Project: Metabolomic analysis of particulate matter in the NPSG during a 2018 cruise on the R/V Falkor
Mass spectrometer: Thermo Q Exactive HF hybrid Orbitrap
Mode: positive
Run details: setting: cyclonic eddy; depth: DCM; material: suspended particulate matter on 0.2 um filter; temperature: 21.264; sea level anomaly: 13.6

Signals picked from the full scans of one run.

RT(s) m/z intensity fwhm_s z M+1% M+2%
929 95.050 8.3e4 18 - - -
929 143.067 4.9e4 209 - - -
929 304.212 4.2e4 62 - - -
929 175.112 3.8e4 6 - - -
930 279.159 4.3e4 16 - - -
931 394.243 5.1e4 31 - - -
931 140.015 4.5e4 38 - - -
931 253.180 4.0e4 21 - - -
932 364.196 6.1e4 263 - - -
932 334.222 5.4e4 229 - - -
932 128.071 5.1e4 244 - - -
932 173.117 4.3e4 33 - - -
932 121.966 3.9e4 18 - - -
933 124.038 1.5e5 393 - - -
933 264.144 7.5e4 265 - - -
933 137.060 4.8e4 230 - - -
933 149.133 4.4e4 84 - - -
933 360.238 4.3e4 9 - - -
934 352.196 5.3e4 182 - - -
934 228.159 4.4e4 22 - - -
934 222.149 3.9e4 14 - - -
934 271.190 3.8e4 10 - - -
935 165.064 1.0e5 5 - - -
935 270.012 6.9e4 353 - - -
936 313.164 4.5e4 41 - - -
936 160.012 4.1e4 14 - - -
937 280.176 4.9e4 126 - - -
938 185.026 5.4e4 322 - - -
938 94.546 2.2e5 14 - - -
938 167.067 1.5e5 376 - - -
938 95.050 7.2e4 6 - - -
938 374.217 4.8e4 29 - - -
938 142.123 4.4e4 272 - - -
938 315.180 4.3e4 15 - - -
938 138.055 3.9e4 23 - - -
939 251.128 4.4e4 71 - - -
939 143.004 4.2e4 20 - - -
939 226.107 3.9e4 13 - - -
939 126.091 3.9e4 67 - - -
941 83.050 5.0e4 136 - - -
941 332.170 4.6e4 34 - - -
941 183.078 4.3e4 14 - - -
941 330.191 4.2e4 11 - - -
941 158.165 3.9e4 54 - - -
942 95.049 7.6e4 5 - - -
943 137.984 3.0e5 4 - - -
943 124.004 1.9e5 5 - - -
943 123.007 1.7e5 5 - - -
943 272.970 1.7e5 5 - - -
943 219.989 1.3e5 4 - - -
943 112.087 8.5e4 6 - - -
943 236.953 5.5e4 11 - - -
943 131.082 5.4e4 17 - - -
943 195.088 4.7e4 17 - - -
943 237.001 4.4e4 7 - - -
943 117.102 4.1e4 10 - - -
943 183.113 3.9e4 8 - - -
944 140.107 4.0e4 52 - - -
946 95.050 6.8e4 14 - - -
946 140.067 4.9e4 365 - - -
947 290.269 4.0e4 19 - - -
948 143.011 1.3e5 375 - - -
948 157.980 7.6e4 289 - - -
948 113.096 4.1e4 97 - - -
948 198.009 1.4e5 306 - - -
949 170.068 1.7e5 22 - - -
949 192.102 4.8e4 54 - - -
949 222.149 4.1e4 9 - - -
949 279.159 4.1e4 5 - - -
950 94.546 2.5e5 17 - - -
951 91.030 4.4e4 94 - - -
951 406.243 4.3e4 113 - - -
951 261.133 4.1e4 36 - - -
951 277.199 4.1e4 22 - - -
952 314.002 1.2e5 288 - - -
953 269.011 2.4e5 366 - - -
953 202.108 3.9e4 24 - - -
953 360.202 3.8e4 48 - - -
953 297.049 3.8e4 6 - - -
956 104.908 4.1e4 62 - - -
957 320.170 6.1e4 168 - - -
957 144.052 3.8e4 36 - - -
958 125.986 4.4e4 68 - - -
959 152.082 3.9e4 12 - - -
959 207.138 3.9e4 60 - - -
960 225.148 4.8e4 115 - - -
961 84.081 4.4e4 48 - - -
963 128.954 2.7e5 4 - - -
963 191.107 4.1e4 39 - - -
964 94.547 2.2e5 23 - - -
964 240.998 1.2e5 358 - - -
964 242.020 4.6e4 47 - - -
964 222.149 4.3e4 46 - - -
964 143.004 3.9e4 5 - - -
965 153.127 4.0e4 50 - - -
967 299.149 4.1e4 35 - - -
968 95.049 6.1e4 9 - - -
969 94.546 2.2e5 35 - - -
972 147.113 6.5e4 46 - - -
976 95.049 5.7e4 7 - - -
977 160.097 3.8e4 47 - - -
978 277.199 4.0e4 15 - - -
980 279.159 4.5e4 36 - - -
980 159.016 4.3e4 37 - - -
980 228.159 4.0e4 74 - - -
981 95.049 5.6e4 4 - - -
981 138.055 4.5e4 42 - - -
981 232.191 3.9e4 16 - - -
982 261.133 3.8e4 25 - - -
983 167.143 4.2e4 38 - - -
984 98.995 7.6e4 300 - - -
984 112.062 4.7e4 28 - - -
984 266.160 4.6e4 79 - - -
984 374.217 4.2e4 127 - - -
984 350.181 3.8e4 6 - - -
986 179.143 4.4e4 55 - - -
986 167.071 4.1e4 32 - - -
986 249.185 4.0e4 32 - - -
986 115.557 4.0e4 10 - - -
986 315.180 4.0e4 41 - - -
986 113.096 3.9e4 38 - - -
986 280.176 3.8e4 32 - - -
988 95.049 6.6e4 6 - - -
990 128.954 2.7e5 4 - - -
990 120.973 2.3e5 4 - - -
990 62.982 2.1e5 6 - - -
990 154.123 4.4e4 122 - - -
990 141.014 4.1e4 57 - - -
990 130.098 4.0e4 35 - - -
990 101.108 4.0e4 38 - - -
991 95.049 6.5e4 5 - - -
992 209.154 4.3e4 100 - - -
992 311.185 4.0e4 76 - - -
994 94.547 2.2e5 35 - - -
994 185.154 5.5e4 270 - - -
994 85.065 4.8e4 186 - - -
994 196.097 4.0e4 37 - - -
994 259.118 3.9e4 12 - - -
994 408.259 3.8e4 12 - - -
995 394.244 4.2e4 68 - - -
996 292.139 3.9e4 30 - - -
998 153.127 3.8e4 31 - - -
999 183.078 4.2e4 57 - - -
1000 95.050 7.8e4 10 - - -
1001 222.057 8.7e4 329 - - -
1002 140.004 1.6e5 364 - - -
1002 437.997 5.9e4 212 - - -
1003 226.021 1.2e5 359 - - -
1003 297.170 4.5e4 42 - - -
1003 247.960 4.2e4 58 - - -
1004 94.546 2.2e5 16 - - -
1004 299.149 4.7e4 90 - - -
1004 139.087 3.8e4 20 - - -
1005 95.049 6.5e4 5 - - -
1005 173.117 4.1e4 30 - - -
1008 396.970 6.2e4 157 - - -
1010 241.019 1.5e5 239 - - -
1010 284.988 9.3e4 303 - - -
1010 95.049 6.1e4 4 - - -
1010 95.546 4.6e4 30 - - -
1010 253.180 3.8e4 11 - - -
1010 94.546 2.2e5 18 - - -
1010 496.918 4.2e4 18 - - -
1011 271.008 7.8e4 325 - - -
1012 227.018 1.4e5 347 - - -
1012 332.170 3.9e4 18 - - -
1013 176.122 4.3e4 20 - - -
1013 414.981 4.1e4 19 - - -
1014 154.005 4.2e4 53 - - -
1015 112.084 4.5e4 36 - - -
1019 94.547 1.9e5 14 - - -
1019 360.201 3.9e4 5 - - -
1021 95.050 9.1e4 12 - - -
1021 141.014 4.2e4 39 - - -
1021 360.238 4.0e4 18 - - -
1021 275.149 3.8e4 5 - - -
1021 338.217 4.5e4 68 - - -
1021 241.155 4.4e4 37 - - -
1021 229.107 4.4e4 87 - - -
1021 144.052 4.0e4 31 - - -
1022 297.049 4.3e4 38 - - -
1023 245.138 4.8e4 35 - - -
1023 192.102 4.0e4 57 - - -
1023 261.133 3.8e4 12 - - -
1025 94.546 2.5e5 24 - - -
1025 159.016 5.0e4 44 - - -
1025 173.081 4.3e4 41 - - -
1026 102.067 4.2e4 15 - - -
1027 172.133 6.6e4 401 - - -
1030 233.980 7.5e4 150 - - -
1030 167.143 4.0e4 71 - - -
1032 95.049 6.3e4 6 - - -
1032 165.051 2.0e5 389 - - -
1033 253.180 3.8e4 18 - - -
1035 138.055 3.9e4 23 - - -
1036 112.087 4.9e4 110 - - -
1036 496.917 4.4e4 14 - - -
1036 251.128 3.9e4 35 - - -
1036 394.244 3.8e4 21 - - -
1038 273.133 4.4e4 95 - - -
1038 101.108 3.8e4 25 - - -
1039 210.113 4.6e4 49 - - -
1039 192.138 4.6e4 140 - - -
1039 114.956 4.0e4 13 - - -
1039 280.176 3.9e4 89 - - -
1039 287.149 3.8e4 48 - - -
1040 275.149 3.9e4 13 - - -
1042 95.050 7.7e4 14 - - -
1042 154.005 4.3e4 68 - - -
1042 112.084 4.5e4 104 - - -
1042 160.097 4.0e4 15 - - -
1043 257.933 6.3e4 18 - - -
1043 212.212 4.2e4 45 - - -
1043 173.117 3.9e4 48 - - -
1044 156.983 7.1e4 332 - - -
1044 119.069 4.0e4 26 - - -
1045 212.986 7.6e4 344 - - -
1048 83.050 4.2e4 48 - - -
1048 220.118 4.0e4 28 - - -
1050 94.546 2.5e5 15 - - -
1050 95.049 7.6e4 6 - - -
1051 158.015 1.7e5 316 - - -
1051 173.081 4.6e4 113 - - -
1051 352.980 4.5e4 180 - - -
1051 114.956 3.8e4 7 - - -
1052 190.957 5.9e4 170 - - -
1052 266.160 4.5e4 49 - - -
1052 105.954 4.5e4 27 - - -
1052 153.127 4.2e4 86 - - -
1052 195.088 4.0e4 37 - - -
1053 294.191 5.3e4 252 - - -
1053 350.181 3.9e4 47 - - -
1054 113.096 4.5e4 47 - - -
1054 249.185 3.8e4 71 - - -
1056 120.973 2.7e5 4 - - -
1056 62.982 2.0e5 5 - - -
1056 220.920 6.1e4 19 - - -
1056 126.103 4.5e4 29 - - -
1058 192.062 1.7e5 376 - - -
1058 142.086 4.0e4 16 - - -
1059 95.049 6.7e4 11 - - -
1061 247.961 5.1e4 103 - - -
1063 94.546 2.4e5 18 - - -
1063 200.042 1.5e5 346 - - -
1064 84.012 2.0e5 383 - - -
1064 311.185 4.1e4 16 - - -
1067 436.254 4.2e4 101 - - -
1068 201.039 1.7e5 367 - - -
1068 314.997 1.1e5 346 - - -
1068 231.123 4.0e4 87 - - -
1069 138.027 1.2e5 390 - - -
1070 232.984 6.9e4 207 - - -
1070 242.020 4.9e4 102 - - -
1070 138.055 4.8e4 26 - - -
1070 239.164 4.2e4 70 - - -
1071 182.077 3.3e5 388 - - -
1071 394.244 4.4e4 91 - - -
1071 414.981 4.0e4 49 - - -
1072 149.133 3.9e4 82 - - -
1073 240.022 1.6e5 235 - - -
1073 231.983 2.4e5 269 - - -
1073 171.959 9.0e4 363 - - -
1073 253.965 8.7e4 222 - - -
1073 328.978 6.4e4 360 - - -
1074 199.006 1.6e5 367 - - -
1074 278.212 4.1e4 8 - - -
1075 95.050 7.3e4 19 - - -
1075 137.060 4.1e4 21 - - -
1076 125.045 2.0e5 393 - - -
1076 145.934 4.9e4 278 - - -
1076 406.243 4.1e4 24 - - -
1076 501.914 3.8e4 26 - - -
1077 130.933 5.6e4 199 - - -
1078 119.069 3.8e4 15 - - -
1080 167.013 1.6e5 342 - - -
1080 142.048 4.3e4 20 - - -
1081 238.988 9.7e4 272 - - -
1081 177.091 3.9e4 26 - - -
1082 157.028 1.6e5 406 - - -
1082 173.993 9.4e4 260 - - -
1082 181.048 6.7e4 269 - - -
1083 251.128 4.1e4 27 - - -
1084 101.071 3.5e5 4 - - -
1084 73.077 2.9e5 7 - - -
1084 94.546 2.6e5 30 - - -
1084 103.087 2.6e5 4 - - -
1084 272.970 2.3e5 4 - - -
1084 85.077 2.3e5 4 - - -
1084 127.087 1.8e5 4 - - -
1084 115.087 1.6e5 4 - - -
1084 89.071 1.5e5 4 - - -
1084 113.071 1.5e5 4 - - -
1084 140.082 1.4e5 4 - - -
1084 131.118 1.4e5 315 - - -
1084 131.082 1.1e5 5 - - -
1084 101.108 9.9e4 5 - - -
1084 117.103 9.3e4 5 - - -
1084 228.069 8.8e4 7 - - -
1084 220.920 8.4e4 6 - - -
1084 99.092 7.4e4 13 - - -
1084 152.082 6.3e4 61 - - -
1084 112.051 6.2e4 146 - - -
1084 158.165 5.3e4 67 - - -
1084 128.071 5.0e4 150 - - -
1084 261.946 4.8e4 8 - - -
1084 139.087 4.7e4 61 - - -
1084 224.128 4.5e4 71 - - -
1084 165.114 4.5e4 13 - - -
1084 140.107 4.3e4 25 - - -
1084 223.021 4.1e4 14 - - -
1084 153.102 4.1e4 16 - - -
1084 202.108 3.9e4 13 - - -
1084 160.097 3.9e4 35 - - -
1085 141.006 4.5e4 148 - - -
1086 137.060 3.9e4 86 - - -
1087 225.148 3.9e4 85 - - -
1087 127.112 3.8e4 35 - - -
1088 241.155 4.4e4 164 - - -
1089 352.233 4.1e4 40 - - -
1089 212.212 4.0e4 57 - - -
1091 143.070 3.8e4 41 - - -
1092 160.012 5.3e4 259 - - -
1092 159.016 4.7e4 151 - - -
1093 408.223 4.7e4 37 - - -
1093 114.956 4.2e4 37 - - -
1094 210.113 4.4e4 104 - - -
1094 325.201 3.9e4 7 - - -
1095 95.049 5.9e4 6 - - -
1096 142.002 5.0e4 269 - - -
1097 232.118 3.9e4 6 - - -
1098 266.160 4.2e4 34 - - -
1099 94.547 2.3e5 30 - - -
1099 101.985 8.0e4 387 - - -
1099 397.972 3.8e4 35 - - -
1102 95.049 6.7e4 8 - - -
1103 94.546 2.2e5 31 - - -
1103 165.114 3.8e4 14 - - -
1106 320.170 4.1e4 36 - - -
1106 60.058 4.1e4 72 - - -
1108 177.055 3.8e4 16 - - -
1109 309.041 1.3e5 104 - - -
1109 104.908 5.5e4 208 - - -
1109 411.989 5.4e4 104 - - -
1109 143.070 5.3e4 45 - - -
1109 158.027 4.1e4 45 - - -
1114 167.143 3.8e4 23 - - -
1116 95.050 6.8e4 15 - - -
1117 212.938 4.4e4 74 - - -
1117 242.139 3.9e4 8 - - -
1118 102.022 1.7e5 300 - - -
1118 160.097 4.0e4 22 - - -
1118 209.154 3.8e4 72 - - -
1118 316.212 3.8e4 43 - - -
1119 367.094 1.6e5 59 - - -
1119 290.269 5.4e4 109 - - -
1119 242.020 3.8e4 46 - - -
1121 141.014 4.4e4 81 - - -
1121 406.244 3.9e4 6 - - -
1123 165.064 8.8e4 10 - - -
1123 159.062 3.8e4 16 - - -
1126 136.022 4.2e4 7 - - -
1127 196.133 3.9e4 46 - - -
1127 152.036 1.1e5 324 - - -
1129 94.547 2.2e5 31 - - -
1131 95.049 6.5e4 14 - - -
1132 297.049 4.1e4 5 - - -
1132 149.133 3.8e4 15 - - -
1135 162.929 1.7e5 5 - - -
1135 244.935 1.3e5 4 - - -
1135 122.970 7.8e4 5 - - -
1135 126.103 6.6e4 9 - - -
1135 95.049 6.1e4 7 - - -
1135 112.087 5.7e4 33 - - -
1135 73.077 5.6e4 41 - - -
1135 102.067 5.5e4 45 - - -
1135 222.953 4.3e4 6 - - -
1138 143.055 6.1e4 380 - - -
1138 239.985 9.3e4 271 - - -
1138 126.035 3.8e4 64 - - -
1141 94.546 2.4e5 30 - - -
1146 212.212 4.0e4 46 - - -
1146 220.118 3.9e4 5 - - -
1146 90.526 3.8e4 22 - - -
1148 186.961 3.9e4 47 - - -
1149 118.035 1.7e5 208 - - -
1150 223.096 4.3e4 137 - - -
1151 237.987 2.1e5 293 - - -
1151 125.020 4.6e4 177 - - -
1152 207.073 6.2e4 135 - - -
1152 144.052 4.2e4 155 - - -
1158 140.997 5.9e4 150 - - -
1159 185.154 3.9e4 24 - - -
1159 202.108 3.8e4 13 - - -
1159 182.024 1.8e5 189 - - -
1159 169.046 6.4e4 323 - - -
1160 143.040 4.9e4 137 - - -
1161 116.002 2.6e5 330 - - -
1161 143.030 7.5e4 118 - - -
1162 95.546 4.3e4 45 - - -
1165 168.044 1.3e5 202 - - -
